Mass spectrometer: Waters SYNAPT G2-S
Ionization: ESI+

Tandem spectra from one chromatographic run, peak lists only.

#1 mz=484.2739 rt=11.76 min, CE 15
128.1068 | 1
195.1109 | 1
240.1704 | 8
241.1543 | 3
351.2379 | 22
352.2350 | 2
352.2426 | 4
369.2489 | 9
370.2493 | 2
484.2744 | 100

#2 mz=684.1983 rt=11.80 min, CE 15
147.0660 | 21
207.0326 | 20
221.0835 | 29
266.9984 | 30
281.0509 | 23
341.0182 | 100
342.0170 | 18
355.0719 | 40
429.0869 | 48
431.0853 | 16

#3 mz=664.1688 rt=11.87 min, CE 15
147.0909 | 30
184.0961 | 12
231.0412 | 21
261.1250 | 12
293.0978 | 39
437.1500 | 100
438.1532 | 17
535.1294 | 16
566.1926 | 57
664.1694 | 34

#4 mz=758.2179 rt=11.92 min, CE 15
147.0669 | 36
149.0448 | 16
207.0317 | 32
221.0844 | 47
266.9970 | 16
281.0500 | 100
282.0508 | 33
326.9660 | 17
341.0174 | 36
758.2202 | 20

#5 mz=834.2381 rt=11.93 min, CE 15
147.0661 | 25
221.0853 | 41
267.0009 | 27
281.0501 | 76
282.0526 | 32
341.0136 | 31
343.0117 | 24
355.0690 | 100
356.0698 | 67
357.0685 | 41

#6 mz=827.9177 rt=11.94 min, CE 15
129.1020 | 86
623.3719 | 77
703.3389 | 79
705.0290 | 100
719.5581 | 90
743.5434 | 77
803.1948 | 73
814.4037 | 82
825.0768 | 99
827.9137 | 91

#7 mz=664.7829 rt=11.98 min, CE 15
147.0916 | 100
148.0943 | 7
293.0977 | 7
359.0989 | 19
437.1480 | 13
437.1594 | 5
457.2196 | 10
566.1921 | 9
635.7625 | 24
635.7759 | 11

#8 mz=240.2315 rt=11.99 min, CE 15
111.8429 | 65
124.0999 | 28
167.1197 | 22
168.0976 | 23
170.0820 | 28
178.0867 | 26
208.0652 | 33
223.1195 | 48
226.1560 | 38
240.2308 | 100

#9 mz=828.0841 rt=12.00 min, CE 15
687.3622 | 44
697.3660 | 43
705.1564 | 52
773.1113 | 57
790.5445 | 60
809.1894 | 45
825.5854 | 53
826.0500 | 41
828.0723 | 100
828.0884 | 74

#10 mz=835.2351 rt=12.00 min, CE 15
221.0843 | 65
266.9983 | 38
281.0495 | 100
282.0495 | 71
283.0469 | 57
355.0701 | 61
356.0642 | 32
356.0745 | 37
357.0660 | 79
835.2325 | 24

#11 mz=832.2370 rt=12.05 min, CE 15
147.0659 | 18
221.0847 | 40
266.9974 | 29
281.0495 | 82
282.0497 | 13
341.0157 | 24
355.0701 | 100
356.0693 | 24
357.0637 | 12
415.0352 | 12

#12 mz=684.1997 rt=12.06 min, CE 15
147.0670 | 19
207.0314 | 26
221.0844 | 41
266.9974 | 38
281.0497 | 28
324.9868 | 17
341.0168 | 100
355.0702 | 24
429.0853 | 27
430.0891 | 20

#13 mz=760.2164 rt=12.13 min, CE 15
147.0663 | 31
207.0291 | 19
221.0827 | 21
281.0501 | 100
282.0503 | 56
283.0461 | 30
283.0521 | 18
341.0148 | 32
342.0184 | 30
355.0716 | 18

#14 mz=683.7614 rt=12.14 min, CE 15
147.0654 | 23
207.0335 | 37
221.0853 | 40
266.9991 | 23
281.0509 | 31
341.0182 | 100
342.0182 | 35
355.0695 | 41
429.0899 | 35
654.7446 | 18

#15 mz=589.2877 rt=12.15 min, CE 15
104.0530 | 10
143.1185 | 11
167.1007 | 10
183.1179 | 12
212.1389 | 10
266.1591 | 12
281.0436 | 11
518.2881 | 11
589.2811 | 100
589.2956 | 40

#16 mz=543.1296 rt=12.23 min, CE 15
157.1044 | 4
207.1161 | 3
252.0646 | 3
255.2144 | 3
393.1486 | 4
423.6797 | 4
512.9045 | 3
521.7567 | 5
529.7599 | 3
543.1289 | 100

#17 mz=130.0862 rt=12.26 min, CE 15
111.2997 | 23
113.0794 | 20
114.2767 | 31
125.5874 | 38
130.0864 | 100

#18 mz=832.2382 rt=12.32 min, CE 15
147.0670 | 25
207.0316 | 17
221.0843 | 54
266.9985 | 28
281.0497 | 82
282.0534 | 18
341.0157 | 31
355.0679 | 100
356.0699 | 35
832.2374 | 15

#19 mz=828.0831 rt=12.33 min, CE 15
110.0729 | 44
129.1021 | 68
145.0514 | 46
744.1801 | 49
779.4250 | 56
786.1866 | 65
803.3719 | 66
821.0753 | 57
825.2451 | 90
828.0840 | 100

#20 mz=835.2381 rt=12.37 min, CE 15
147.0667 | 56
221.0867 | 71
266.9974 | 49
281.0530 | 100
283.0449 | 24
341.0182 | 47
355.0624 | 36
355.0701 | 97
356.0691 | 89
357.0675 | 98

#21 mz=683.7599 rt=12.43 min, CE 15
147.0659 | 30
147.0927 | 21
207.0312 | 28
221.0857 | 39
266.9979 | 21
281.0510 | 35
341.0175 | 100
343.0195 | 21
355.0715 | 34
429.0867 | 27

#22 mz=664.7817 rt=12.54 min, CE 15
147.0911 | 100
148.0952 | 8
359.0952 | 9
359.1038 | 11
456.7195 | 8
457.2208 | 7
606.2698 | 7
635.7683 | 31
636.2641 | 11
636.7759 | 5

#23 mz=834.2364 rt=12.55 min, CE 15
147.0658 | 36
221.0806 | 32
221.0861 | 34
267.0006 | 25
281.0505 | 62
282.0526 | 31
355.0687 | 100
356.0607 | 22
356.0703 | 53
357.0656 | 27

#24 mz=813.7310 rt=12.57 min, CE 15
129.1016 | 76
607.6550 | 62
714.3714 | 49
748.3980 | 78
754.5455 | 55
761.2362 | 61
772.1769 | 54
778.8292 | 100
779.5751 | 68
811.6965 | 59

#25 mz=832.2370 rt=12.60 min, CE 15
147.0653 | 16
207.0322 | 24
221.0843 | 52
266.9973 | 31
281.0504 | 76
282.0513 | 26
341.0168 | 28
355.0690 | 100
356.0689 | 28
415.0363 | 16

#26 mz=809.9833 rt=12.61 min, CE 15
120.0810 | 84
129.1018 | 100
589.5724 | 60
734.7877 | 100
773.2910 | 85
779.1399 | 94
802.3715 | 67
804.5938 | 56
805.7163 | 84
807.6852 | 59

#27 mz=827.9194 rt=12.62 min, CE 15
110.0705 | 27
120.0818 | 33
754.3601 | 41
773.8881 | 30
778.6102 | 33
793.4008 | 30
804.2972 | 31
825.4187 | 36
826.2548 | 33
827.9261 | 100

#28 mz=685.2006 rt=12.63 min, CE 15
207.0322 | 43
221.0839 | 25
267.0012 | 22
281.0501 | 30
341.0159 | 100
342.0173 | 32
343.0128 | 32
355.0737 | 24
429.0883 | 41
430.0859 | 44

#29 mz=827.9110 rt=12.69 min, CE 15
120.0791 | 36
129.0663 | 29
129.1017 | 100
733.0145 | 29
737.0073 | 26
749.4048 | 28
779.7358 | 37
816.6606 | 44
826.3771 | 56
827.9100 | 56

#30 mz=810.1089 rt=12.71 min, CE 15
129.1015 | 80
136.0754 | 76
197.1273 | 82
274.1187 | 82
714.3613 | 95
715.8599 | 100
753.6388 | 99
768.3447 | 81
798.9141 | 92
802.2140 | 82

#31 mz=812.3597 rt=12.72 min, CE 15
577.5198 | 39
623.8411 | 42
646.8453 | 45
655.3330 | 41
676.7946 | 38
779.3988 | 38
785.5469 | 100
790.6362 | 39
805.5939 | 47
810.6990 | 50

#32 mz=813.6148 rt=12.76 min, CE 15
110.0702 | 60
120.0797 | 62
129.1028 | 63
643.3536 | 64
688.9192 | 100
699.3769 | 60
754.3889 | 63
782.6511 | 64
790.6467 | 69
800.1857 | 68

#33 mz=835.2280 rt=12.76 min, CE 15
221.0836 | 78
268.9921 | 53
281.0499 | 100
283.0471 | 56
355.0645 | 79
355.0732 | 51
356.0743 | 64
357.0638 | 47
358.0683 | 47
835.2226 | 46

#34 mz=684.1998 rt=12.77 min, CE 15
147.0643 | 26
207.0298 | 37
266.9979 | 66
281.0493 | 42
341.0115 | 50
341.0180 | 100
342.0191 | 39
355.0688 | 60
429.0877 | 76
430.0886 | 42

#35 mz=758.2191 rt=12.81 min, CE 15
147.0656 | 27
207.0322 | 17
221.0850 | 25
281.0505 | 100
282.0505 | 22
326.9648 | 20
341.0173 | 48
342.0174 | 14
355.0693 | 17
415.0342 | 16

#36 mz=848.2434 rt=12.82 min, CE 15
736.8887 | 57
806.8651 | 63
812.2944 | 68
813.3663 | 59
826.3953 | 91
828.5750 | 87
830.1496 | 100
830.4410 | 60
838.7006 | 85
842.6704 | 61

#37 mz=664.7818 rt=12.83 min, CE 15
147.0918 | 100
359.0995 | 12
457.2190 | 9
495.2609 | 11
635.7504 | 8
635.7664 | 17
636.2590 | 15
636.2808 | 12
636.7625 | 12
658.9655 | 9

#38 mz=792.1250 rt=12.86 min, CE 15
129.1035 | 100
213.0918 | 45
236.1498 | 54
363.6939 | 41
453.2309 | 43
617.6229 | 45
686.3802 | 47
691.6784 | 54
730.4152 | 43
755.3979 | 44

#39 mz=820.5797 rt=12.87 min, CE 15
129.1025 | 61
545.2288 | 60
550.2949 | 68
680.3481 | 64
704.9833 | 96
753.6782 | 67
788.7662 | 74
806.3809 | 63
809.5624 | 66
813.9890 | 100

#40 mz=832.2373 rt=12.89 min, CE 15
207.0338 | 19
221.0831 | 64
266.9981 | 25
281.0505 | 64
282.0509 | 19
326.9619 | 14
341.0166 | 33
355.0681 | 100
356.0684 | 37
357.0702 | 14

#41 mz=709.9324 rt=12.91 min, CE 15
213.0878 | 81
226.1210 | 100
327.0781 | 53
477.3963 | 56
524.8972 | 82
652.5220 | 70
693.1853 | 56
693.3298 | 60
703.6459 | 79
707.7874 | 62

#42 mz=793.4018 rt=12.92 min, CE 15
120.0815 | 73
121.0846 | 82
136.0783 | 42
594.9097 | 41
739.6647 | 40
761.1936 | 42
769.3957 | 45
787.0366 | 66
789.7880 | 100
789.9480 | 81

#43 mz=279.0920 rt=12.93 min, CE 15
128.0634 | 6
171.0338 | 8
173.0490 | 5
173.0529 | 5
183.0361 | 4
201.0457 | 100
202.0508 | 10
265.0238 | 6
279.0886 | 15
279.0949 | 24

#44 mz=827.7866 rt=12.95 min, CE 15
129.1017 | 56
216.1650 | 59
229.1028 | 84
748.4937 | 72
756.7664 | 81
802.0556 | 70
808.4672 | 87
812.5127 | 72
814.9941 | 67
822.7801 | 100

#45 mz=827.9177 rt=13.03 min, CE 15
168.0450 | 32
412.6903 | 36
771.8011 | 100
787.0927 | 26
791.4678 | 34
792.1034 | 28
811.9648 | 98
818.0889 | 27
824.1985 | 80
827.9067 | 49

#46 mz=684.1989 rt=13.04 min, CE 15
147.0648 | 21
207.0323 | 36
221.0845 | 40
266.9969 | 18
281.0488 | 26
341.0167 | 100
342.0189 | 30
343.0151 | 19
355.0689 | 36
429.0881 | 47

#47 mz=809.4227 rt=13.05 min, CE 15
129.1026 | 79
463.7209 | 69
695.1436 | 83
738.9469 | 72
752.0022 | 69
763.2659 | 84
774.4373 | 100
784.1481 | 64
791.2108 | 88
793.9990 | 72

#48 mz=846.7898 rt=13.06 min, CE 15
745.8793 | 43
762.3403 | 59
778.6509 | 61
803.8231 | 51
818.7465 | 45
824.3813 | 46
830.1429 | 44
841.4612 | 100
841.7136 | 43
844.9241 | 46

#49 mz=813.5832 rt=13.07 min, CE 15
110.0713 | 56
347.0429 | 64
501.1983 | 65
686.8214 | 73
754.4254 | 66
764.6789 | 100
787.3859 | 58
805.8486 | 67
806.5188 | 56
808.4128 | 72

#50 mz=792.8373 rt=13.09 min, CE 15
136.9953 | 75
144.0346 | 45
454.5236 | 49
478.8273 | 52
599.8290 | 63
720.4438 | 54
759.3741 | 100
770.3800 | 67
789.5834 | 58
789.9914 | 50

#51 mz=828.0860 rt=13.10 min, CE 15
120.0798 | 29
576.7976 | 28
780.1053 | 32
783.9190 | 36
787.9449 | 33
807.2513 | 30
808.0027 | 32
817.2432 | 40
818.9885 | 40
828.0934 | 100

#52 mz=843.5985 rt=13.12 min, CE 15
239.1529 | 89
303.9840 | 78
616.3586 | 70
624.3160 | 74
696.1316 | 77
727.3998 | 89
799.3069 | 80
802.9139 | 77
803.9261 | 81
807.5930 | 100

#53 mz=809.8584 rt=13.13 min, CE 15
120.0807 | 81
244.8233 | 89
694.7386 | 92
708.1183 | 80
783.1421 | 87
783.8865 | 91
785.1434 | 87
802.2438 | 100
803.6368 | 77
803.7031 | 94

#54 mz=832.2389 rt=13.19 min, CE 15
147.0652 | 16
221.0834 | 58
266.9987 | 42
281.0505 | 88
282.0496 | 18
341.0176 | 29
355.0691 | 100
356.0716 | 23
357.0675 | 23
832.2374 | 15

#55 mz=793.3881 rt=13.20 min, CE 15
136.0746 | 23
155.0962 | 20
667.6042 | 19
706.8522 | 19
708.7412 | 24
736.8538 | 31
773.7272 | 21
786.3882 | 25
787.8146 | 22
793.3795 | 100

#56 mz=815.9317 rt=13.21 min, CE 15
129.1006 | 75
598.4748 | 73
630.2722 | 100
714.8704 | 63
736.8514 | 66
770.9492 | 61
802.8094 | 68
805.3959 | 64
811.4296 | 72
812.4244 | 84

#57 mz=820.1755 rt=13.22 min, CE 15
110.0706 | 68
129.1015 | 79
136.0764 | 67
594.9182 | 65
610.5020 | 55
617.3194 | 100
638.0590 | 70
710.3329 | 59
745.3794 | 59
809.6027 | 60

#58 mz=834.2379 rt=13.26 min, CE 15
147.0667 | 33
207.0297 | 36
221.0832 | 82
266.9966 | 35
281.0500 | 92
282.0488 | 52
283.0486 | 26
355.0696 | 100
357.0687 | 59
834.2346 | 32

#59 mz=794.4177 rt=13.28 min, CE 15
129.1017 | 14
181.0965 | 17
594.3239 | 11
714.9403 | 19
732.3918 | 15
758.7542 | 13
786.1390 | 17
790.1740 | 14
790.7842 | 11
794.4188 | 100

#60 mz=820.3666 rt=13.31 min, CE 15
664.0737 | 72
721.3727 | 67
732.1966 | 72
745.0109 | 65
779.4647 | 100
794.0916 | 68
807.4003 | 86
816.3929 | 78
817.6506 | 84
818.4308 | 75

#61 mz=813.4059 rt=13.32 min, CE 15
101.0712 | 27
120.0805 | 44
183.8422 | 25
237.1362 | 26
773.2253 | 27
792.6449 | 30
794.9725 | 25
806.0740 | 39
806.8502 | 25
813.3976 | 100

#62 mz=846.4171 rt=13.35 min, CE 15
110.0693 | 68
120.0816 | 84
563.1783 | 59
662.0927 | 63
723.2964 | 70
758.7163 | 63
767.3688 | 59
792.9771 | 70
844.3545 | 73
846.4103 | 100

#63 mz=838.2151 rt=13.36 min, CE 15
553.7399 | 41
621.8140 | 48
627.2875 | 54
642.5510 | 48
708.8969 | 61
717.2095 | 100
799.3352 | 56
817.9414 | 47
824.9266 | 83
825.6235 | 42

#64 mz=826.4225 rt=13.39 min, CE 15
129.1007 | 73
136.0763 | 88
185.9520 | 67
273.3401 | 68
400.3551 | 66
527.1118 | 61
738.3846 | 51
787.3748 | 76
794.8453 | 100
822.4294 | 62

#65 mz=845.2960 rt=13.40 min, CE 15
120.0794 | 42
714.0474 | 42
715.0151 | 61
749.8990 | 64
799.8492 | 47
807.7234 | 66
808.5393 | 79
812.8250 | 100
826.4402 | 88
837.9600 | 52

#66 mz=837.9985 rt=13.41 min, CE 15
110.0710 | 56
129.1037 | 64
183.1473 | 54
780.9415 | 57
781.7632 | 69
819.2961 | 52
824.8260 | 54
830.7306 | 100
835.8801 | 73
837.9970 | 79

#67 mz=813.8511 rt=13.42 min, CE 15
110.0720 | 100
129.1043 | 70
622.3323 | 73
694.3685 | 84
734.9489 | 70
742.1757 | 80
770.1022 | 86
804.6517 | 76
808.6430 | 84
811.9465 | 81

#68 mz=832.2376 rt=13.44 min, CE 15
147.0648 | 22
207.0322 | 16
221.0842 | 40
267.0017 | 23
281.0498 | 84
341.0149 | 18
355.0688 | 100
356.0684 | 23
357.0664 | 14
828.9471 | 16

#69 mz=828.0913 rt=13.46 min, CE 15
129.1026 | 80
136.0776 | 83
649.7501 | 84
735.6749 | 67
754.4000 | 71
779.4052 | 77
793.0831 | 78
810.9520 | 88
814.9474 | 85
821.2441 | 100

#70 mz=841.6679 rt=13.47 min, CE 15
102.0557 | 48
110.0731 | 62
176.2193 | 77
705.3486 | 55
707.6981 | 72
769.1238 | 53
773.3533 | 46
775.3853 | 51
791.2416 | 51
839.8134 | 100

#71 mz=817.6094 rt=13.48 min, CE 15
120.0818 | 100
129.1027 | 83
652.9939 | 78
697.8285 | 61
738.3893 | 71
758.3628 | 81
781.0499 | 59
805.7243 | 75
809.2646 | 92
812.4276 | 76

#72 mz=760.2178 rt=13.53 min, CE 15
147.0658 | 68
207.0297 | 42
221.0802 | 45
281.0477 | 94
281.0550 | 66
282.0517 | 100
283.0532 | 79
341.0167 | 78
343.0146 | 52
744.6455 | 50

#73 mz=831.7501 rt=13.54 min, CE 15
207.0314 | 26
221.0838 | 62
266.9980 | 30
281.0504 | 100
282.0514 | 25
341.0176 | 29
355.0646 | 47
355.0726 | 73
356.0681 | 17
429.0834 | 18

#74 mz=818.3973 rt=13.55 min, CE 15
680.5372 | 80
714.5730 | 70
731.1247 | 73
759.4205 | 94
764.8043 | 72
775.6750 | 89
799.2249 | 96
799.9924 | 100
809.7330 | 77
816.2531 | 92

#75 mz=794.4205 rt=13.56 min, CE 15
110.0719 | 22
129.1031 | 14
704.8386 | 11
722.3656 | 12
751.1594 | 14
780.7339 | 12
788.7855 | 12
790.9061 | 15
791.4211 | 12
794.4188 | 100

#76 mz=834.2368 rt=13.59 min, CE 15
129.1006 | 26
147.0650 | 27
221.0842 | 57
281.0529 | 61
355.0679 | 100
356.0701 | 47
357.0651 | 32
788.9879 | 22
800.3349 | 25
815.6312 | 25

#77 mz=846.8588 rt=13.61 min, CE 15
129.1013 | 91
266.1536 | 100
773.5239 | 90
806.6310 | 92
809.0716 | 78
818.5728 | 84
831.2663 | 80
831.5876 | 94
832.0982 | 77
841.9442 | 79

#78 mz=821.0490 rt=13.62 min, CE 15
110.0724 | 59
129.1034 | 90
136.0623 | 73
136.0747 | 60
358.7315 | 78
646.2263 | 59
653.3663 | 100
735.5398 | 59
812.9333 | 62
813.1302 | 66

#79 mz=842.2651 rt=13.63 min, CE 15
110.0712 | 86
129.1034 | 100
664.8894 | 46
780.8697 | 46
823.9523 | 64
832.8044 | 63
833.0315 | 59
833.0939 | 85
835.7896 | 60
837.1834 | 53

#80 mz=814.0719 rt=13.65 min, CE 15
110.0718 | 88
151.8788 | 71
179.8792 | 91
298.7249 | 86
346.7621 | 100
640.2794 | 66
740.7589 | 69
756.8160 | 81
776.7324 | 64
802.6914 | 59

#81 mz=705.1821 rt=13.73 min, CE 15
110.1255 | 2
132.8811 | 4
136.9070 | 3
151.9421 | 2
686.9416 | 3
687.7423 | 2
691.6733 | 3
694.7440 | 3
699.3423 | 2
705.1822 | 100

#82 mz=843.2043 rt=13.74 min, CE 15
110.0700 | 54
692.6892 | 61
785.6517 | 65
805.0750 | 48
806.2844 | 54
811.7003 | 50
813.6486 | 100
823.9021 | 66
832.5082 | 56
838.9966 | 80

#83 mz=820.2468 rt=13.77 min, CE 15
110.0724 | 75
129.1018 | 71
136.0732 | 53
737.6153 | 43
740.6166 | 38
785.0417 | 72
811.6289 | 50
815.9913 | 37
818.2091 | 100
818.4050 | 83

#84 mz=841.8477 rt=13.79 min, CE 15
110.0716 | 36
129.1005 | 44
226.2482 | 45
431.8241 | 42
776.2271 | 55
782.1389 | 55
827.8755 | 79
835.3497 | 100
839.9785 | 64
840.3038 | 42

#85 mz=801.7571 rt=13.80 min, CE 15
110.0713 | 87
129.1038 | 87
687.3086 | 55
739.6282 | 55
750.7025 | 75
768.6644 | 77
778.5861 | 53
791.1721 | 63
794.2331 | 100
800.1696 | 78

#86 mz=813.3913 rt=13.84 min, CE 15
110.0701 | 99
120.0817 | 60
129.1021 | 100
640.4896 | 53
648.6526 | 61
736.6647 | 62
763.2817 | 78
779.1075 | 65
791.1562 | 54
791.8696 | 60

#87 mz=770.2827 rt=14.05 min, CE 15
110.0708 | 100
129.1009 | 60
656.0305 | 38
701.9742 | 38
716.6948 | 32
719.7319 | 48
753.9371 | 30
754.7417 | 35
760.8102 | 40
767.9020 | 32

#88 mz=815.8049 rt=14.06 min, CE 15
129.1014 | 54
136.0767 | 58
587.5721 | 59
757.8516 | 100
769.1627 | 76
774.7492 | 58
805.3092 | 53
806.6743 | 67
810.2974 | 57
812.8517 | 56

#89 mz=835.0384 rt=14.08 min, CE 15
110.0720 | 100
130.0497 | 53
169.1337 | 56
258.0288 | 70
357.0670 | 58
795.8886 | 71
798.5940 | 54
822.4002 | 58
823.1866 | 58
826.0012 | 93

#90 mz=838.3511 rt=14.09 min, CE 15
110.0706 | 95
129.1014 | 62
692.5994 | 49
694.0198 | 58
803.6974 | 81
810.8779 | 100
811.4736 | 81
829.3804 | 47
832.5889 | 80
836.5869 | 57

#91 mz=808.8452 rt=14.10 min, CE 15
110.0704 | 100
129.1028 | 85
130.0489 | 49
681.8773 | 49
730.3746 | 38
773.6805 | 82
774.8687 | 52
786.9085 | 50
792.0536 | 53
806.3837 | 53

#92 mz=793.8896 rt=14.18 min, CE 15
110.0705 | 100
136.0763 | 64
147.0775 | 51
699.3361 | 54
720.5938 | 57
723.9185 | 51
744.4146 | 48
746.8657 | 56
748.6241 | 55
784.6293 | 57

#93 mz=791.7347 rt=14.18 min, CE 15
110.0719 | 59
129.1035 | 100
697.9252 | 33
699.8351 | 34
749.0617 | 41
771.2491 | 28
779.9113 | 44
782.4390 | 29
788.3826 | 29
791.7349 | 35

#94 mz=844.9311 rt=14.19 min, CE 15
110.0737 | 63
668.7173 | 62
682.0891 | 65
744.3746 | 67
753.7875 | 56
767.3741 | 64
778.2122 | 54
837.5914 | 58
838.7627 | 57
841.0917 | 100

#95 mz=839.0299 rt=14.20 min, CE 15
110.0706 | 88
129.1015 | 100
731.4801 | 88
752.7040 | 54
775.3957 | 54
781.5452 | 62
808.1025 | 55
820.1954 | 58
836.6629 | 82
837.4309 | 67

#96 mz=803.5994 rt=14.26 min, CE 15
115.0866 | 44
129.1019 | 61
199.1056 | 44
728.8590 | 66
732.3847 | 44
773.5167 | 53
788.3065 | 47
790.0969 | 50
797.6539 | 44
803.5975 | 100

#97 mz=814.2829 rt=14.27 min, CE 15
110.0721 | 81
120.0801 | 71
129.1035 | 93
707.8872 | 68
762.3837 | 52
770.5953 | 53
776.1299 | 62
782.8917 | 60
803.8588 | 51
810.8214 | 100

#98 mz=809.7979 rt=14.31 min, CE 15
136.0767 | 67
194.8635 | 83
561.2776 | 44
720.3849 | 42
738.1507 | 43
762.3297 | 51
764.8469 | 49
770.9942 | 50
772.0505 | 100
803.7363 | 51

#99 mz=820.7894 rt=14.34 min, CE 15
129.1008 | 81
169.0977 | 68
185.0913 | 100
327.1642 | 59
739.3801 | 64
751.4183 | 61
757.3519 | 80
789.2305 | 57
794.3929 | 65
814.6705 | 57

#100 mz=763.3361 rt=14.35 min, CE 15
110.0710 | 100
120.0814 | 67
129.1042 | 98
136.0754 | 34
281.0517 | 38
283.0488 | 47
621.3442 | 47
695.1681 | 49
721.0076 | 37
744.8328 | 35

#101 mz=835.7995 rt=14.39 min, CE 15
110.0711 | 100
120.0816 | 80
221.0853 | 51
282.0500 | 59
357.0648 | 47
598.0861 | 47
763.1573 | 62
769.0048 | 45
809.0588 | 67
830.1351 | 46

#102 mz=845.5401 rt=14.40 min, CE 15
110.0714 | 72
300.8557 | 87
722.7677 | 100
779.3837 | 79
828.5111 | 83
834.1990 | 67
840.1561 | 93
840.9324 | 96
841.7240 | 65
843.7765 | 66

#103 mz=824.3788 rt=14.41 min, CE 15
110.0715 | 90
120.0801 | 87
566.9935 | 43
788.2394 | 43
791.1907 | 45
797.3999 | 52
803.2513 | 42
812.7198 | 41
817.3859 | 100
818.2395 | 40

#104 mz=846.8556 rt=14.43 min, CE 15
126.0832 | 53
129.1021 | 73
265.9530 | 52
389.7988 | 64
717.8154 | 100
796.4694 | 70
804.5055 | 79
826.9061 | 66
838.7307 | 52
841.7848 | 59

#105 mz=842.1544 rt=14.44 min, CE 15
110.0716 | 51
129.1024 | 91
731.7035 | 40
785.5317 | 78
799.6132 | 44
828.6407 | 100
829.2385 | 41
831.1567 | 53
837.8327 | 57
840.3005 | 85

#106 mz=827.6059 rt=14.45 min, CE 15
120.0801 | 54
129.1026 | 93
136.0762 | 51
346.1357 | 62
687.1840 | 44
764.9495 | 75
775.0542 | 60
818.4161 | 45
822.3912 | 74
823.4147 | 100

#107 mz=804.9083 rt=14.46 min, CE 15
110.0713 | 78
120.0815 | 64
129.1023 | 100
227.9642 | 88
553.2037 | 55
697.9979 | 54
747.3649 | 93
759.6751 | 77
771.8412 | 58
802.4160 | 64

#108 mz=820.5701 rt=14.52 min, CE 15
110.0716 | 63
129.1025 | 85
131.1389 | 48
136.0747 | 46
207.9566 | 78
297.3111 | 46
435.6689 | 100
807.7117 | 51
813.0310 | 51
818.2587 | 97

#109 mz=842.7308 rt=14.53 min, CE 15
173.1058 | 36
601.6407 | 37
664.6716 | 32
792.3904 | 39
802.9195 | 44
816.9761 | 44
827.8922 | 43
830.2654 | 35
837.1064 | 100
839.4115 | 35

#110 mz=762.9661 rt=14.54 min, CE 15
110.0708 | 100
120.0815 | 54
129.1024 | 97
130.0474 | 41
136.0770 | 42
296.1921 | 43
550.6011 | 47
734.3556 | 60
744.4054 | 52
757.4030 | 49

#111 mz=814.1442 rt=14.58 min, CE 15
110.0704 | 69
120.0808 | 87
129.1036 | 74
639.2038 | 75
657.3533 | 58
770.0663 | 74
798.1297 | 100
806.1826 | 66
807.8560 | 56
810.1358 | 66

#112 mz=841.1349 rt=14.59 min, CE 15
129.1030 | 100
691.9763 | 96
720.6830 | 80
768.1909 | 94
819.1146 | 82
827.1625 | 76
830.8575 | 68
833.9358 | 68
839.0862 | 96
839.4091 | 96

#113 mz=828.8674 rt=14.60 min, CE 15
110.0715 | 76
129.1026 | 100
136.0750 | 39
281.0487 | 73
355.0683 | 85
765.6437 | 37
782.0834 | 46
825.7416 | 84
825.9786 | 43
826.3322 | 96

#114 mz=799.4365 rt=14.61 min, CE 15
129.1030 | 84
136.0757 | 73
137.1124 | 100
368.8258 | 87
550.8129 | 99
598.5462 | 80
740.1104 | 82
758.2487 | 82
777.1729 | 75
782.0064 | 97

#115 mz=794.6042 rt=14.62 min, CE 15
120.0808 | 81
129.1012 | 100
136.0749 | 92
618.0750 | 56
656.1485 | 65
711.3580 | 57
766.1837 | 58
769.4797 | 77
779.4045 | 77
791.0279 | 63

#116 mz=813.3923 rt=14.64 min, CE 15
110.0713 | 52
129.1022 | 100
133.9722 | 68
136.0755 | 51
218.1164 | 52
681.9736 | 67
731.9879 | 54
763.2612 | 47
781.9643 | 45
801.0967 | 48

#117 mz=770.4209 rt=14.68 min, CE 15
110.0710 | 48
129.1020 | 60
136.0749 | 100
476.2677 | 71
702.2277 | 49
707.9224 | 44
730.6470 | 57
740.8453 | 49
745.7296 | 44
766.3289 | 50

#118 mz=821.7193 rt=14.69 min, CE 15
110.0729 | 60
129.1020 | 67
136.0747 | 62
715.6599 | 100
720.9908 | 49
760.3782 | 41
779.2577 | 41
781.1863 | 42
808.4208 | 44
814.7835 | 47
